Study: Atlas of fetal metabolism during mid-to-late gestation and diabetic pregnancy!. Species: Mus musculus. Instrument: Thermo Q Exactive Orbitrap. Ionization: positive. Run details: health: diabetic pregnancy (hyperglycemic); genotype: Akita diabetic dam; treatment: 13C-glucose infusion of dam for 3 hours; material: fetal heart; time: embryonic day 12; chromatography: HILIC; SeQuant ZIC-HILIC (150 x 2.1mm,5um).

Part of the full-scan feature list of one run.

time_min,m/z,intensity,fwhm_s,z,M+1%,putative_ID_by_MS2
12.72,118.087,4.7e5,199,-,-,C5H12NO2+
12.95,189.135,1.5e6,28,1,8,Homoarginine; C7H16N4O2 [M+H]+
13.42,79.022,4.4e5,22,-,-,
13.66,79.022,4.6e5,57,-,-,
14.72,158.165,1.1e6,60,1,9,C8H20N3+
14.95,79.022,4.8e5,21,-,-,
15.98,128.954,1.3e7,20,1,1,
15.98,168.946,6.0e6,20,1,1,
15.98,234.918,2.6e6,20,1,2,
15.98,296.918,1.5e6,20,1,4,
15.98,274.910,1.3e6,20,1,2,
15.98,318.900,9.5e5,23,1,4,
15.98,106.972,7.5e5,24,-,-,
15.98,274.936,7.2e5,20,1,4,
15.98,380.900,6.0e5,20,1,5,
15.98,358.918,4.7e5,20,1,4,
15.98,340.882,4.7e5,27,1,4,
15.98,212.936,4.6e5,20,-,-,
15.98,526.883,4.0e5,30,1,8,
15.98,402.882,3.1e5,30,1,7,
15.98,252.928,3.1e5,20,-,-,
16.03,118.087,4.2e5,20,-,-,
16.09,78.956,6.1e5,10,-,-,
16.09,290.884,3.9e5,17,-,-,
16.14,184.920,2.1e6,20,1,1,
16.14,250.892,9.2e5,17,1,2,
16.14,312.892,4.9e5,17,-,-,
16.14,334.874,3.0e5,17,-,-,
16.20,144.927,7.2e6,24,1,1,
16.26,200.894,1.4e6,24,1,1,
16.26,78.956,1.3e6,24,-,-,
16.26,266.866,6.1e5,21,-,-,
16.26,122.946,3.2e5,31,-,-,
16.26,328.866,2.8e5,21,-,-,
16.31,160.901,5.5e6,24,1,1,
16.31,250.051,6.4e5,55,1,7,C7H17KNO4S+
16.31,216.868,5.4e5,21,-,-,
16.31,282.839,4.4e5,24,-,-,
16.31,260.858,2.9e5,21,-,-,
16.37,176.875,2.3e6,21,1,1,
16.37,94.930,1.5e6,21,-,-,
16.37,138.920,3.6e5,21,-,-,
16.72,118.087,4.2e5,409,-,-,C5H12NO2+
16.78,79.022,5.5e5,153,-,-,
19.33,79.022,5.6e5,45,-,-,
19.92,79.022,5.6e5,31,-,-,
20.09,79.022,5.9e5,17,-,-,
20.21,79.022,5.7e5,10,-,-,
21.31,79.022,5.9e5,66,-,-,
22.35,79.022,6.1e5,52,-,-,
22.92,276.196,9.6e5,23,1,18,C17H26NO2+
23.14,202.180,4.7e5,41,1,12,
